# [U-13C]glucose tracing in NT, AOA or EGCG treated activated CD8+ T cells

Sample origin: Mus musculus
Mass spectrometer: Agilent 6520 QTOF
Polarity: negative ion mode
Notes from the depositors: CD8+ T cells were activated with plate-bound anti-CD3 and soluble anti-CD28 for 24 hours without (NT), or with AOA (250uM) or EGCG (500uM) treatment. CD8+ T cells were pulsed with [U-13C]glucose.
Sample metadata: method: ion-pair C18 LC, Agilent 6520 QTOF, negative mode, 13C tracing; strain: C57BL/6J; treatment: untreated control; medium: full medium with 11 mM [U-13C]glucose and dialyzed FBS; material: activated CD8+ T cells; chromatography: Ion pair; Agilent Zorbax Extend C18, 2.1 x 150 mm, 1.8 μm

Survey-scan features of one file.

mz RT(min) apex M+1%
399.993 7.27 1.4e3 -
348.023 7.28 1.7e3 -
378.009 7.28 1.5e3 -
133.030 7.28 1.3e3 -
956.976 7.28 2.2e3 -
583.059 7.28 2.0e3 -
260.088 7.30 1.2e3 -
239.034 7.30 1.9e3 -
378.013 7.30 1.3e3 -
399.996 7.31 1.8e3 -
197.036 7.32 1.2e3 -
194.946 7.32 3.6e3 -
399.994 7.32 1.8e3 -
102.956 7.33 1.4e3 -
216.926 7.33 2.3e3 -
135.039 7.34 2.3e3 -
352.056 7.34 1.4e3 -
276.085 7.35 2.1e3 -
221.052 7.35 4.6e3 -
146.046 7.35 1.6e3 -
230.073 7.35 1.4e3 -
134.036 7.36 3.5e3 -
367.105 7.36 3.5e3 14
359.119 7.36 3.2e3 15
223.050 7.36 1.8e3 -
242.096 7.36 1.1e3 -
399.154 7.37 1.9e3 -
133.028 7.37 1.8e3 -
132.867 7.38 1.6e3 -
176.935 7.38 2.6e3 -
219.978 7.38 1.5e3 -
134.865 7.39 1.8e3 -
443.040 7.39 1.3e3 -
259.969 7.39 4.8e3 -
303.012 7.39 2.8e3 -
400.991 7.39 2.1e3 -
197.970 7.40 1.7e3 -
357.945 7.40 1.8e3 -
354.061 7.41 1.7e3 -
69.069 7.42 1.3e3 -
288.085 7.43 3.2e3 -
494.168 7.45 2.4e3 -
229.075 7.45 1.3e3 -
388.125 7.46 1.3e3 -
306.071 7.47 2.6e3 -
308.076 7.47 4.1e3 -
226.981 7.47 1.2e3 -
69.069 7.49 1.3e3 -
467.141 7.52 3.7e3 -
353.148 7.52 2.0e3 -
399.153 7.53 3.5e3 -
229.086 7.53 1.3e3 -
313.133 7.56 1.4e3 -
132.867 7.57 1.7e3 -
335.134 7.57 1.2e3 -
307.113 7.58 2.7e3 -
346.056 7.58 1.7e3 -
114.991 7.58 1.3e3 -
352.074 7.59 2.6e3 -
315.140 7.59 1.4e3 -
226.982 7.59 1.5e3 -
353.077 7.59 1.3e3 -
69.069 7.61 1.4e3 -
232.943 7.64 1.2e3 -
343.090 7.65 1.3e3 -
154.927 7.67 1.4e3 -
69.069 7.67 1.3e3 -
241.011 7.71 1.4e3 -
382.121 7.75 2.6e3 -
391.039 7.75 1.7e3 -
231.063 7.76 4.3e3 12
489.155 7.76 2.4e3 -
356.169 7.76 1.3e3 -
309.079 7.76 2.7e3 -
211.077 7.76 2.3e3 -
242.094 7.76 1.6e3 -
314.122 7.76 1.4e3 -
427.156 7.76 1.4e3 -
437.185 7.77 2.3e3 22
467.173 7.77 1.2e3 -
557.304 7.77 4.6e3 31
154.973 7.77 1.9e3 -
233.060 7.77 1.6e3 -
565.290 7.78 3.1e3 34
204.971 7.78 1.7e3 -
334.125 7.78 2.1e3 -
342.150 7.78 1.5e3 -
340.144 7.79 1.3e3 -
296.056 7.83 3.3e3 -
350.156 7.84 1.3e3 -
252.038 7.85 3.2e3 -
274.020 7.85 2.7e3 -
331.113 7.85 2.1e3 -
290.038 7.85 1.7e3 -
222.049 7.86 3.4e3 -
225.097 7.86 1.2e3 -
212.020 7.86 1.5e3 -
119.036 7.87 2.3e3 -
213.085 7.87 4.0e3 16
203.055 7.88 1.3e3 -
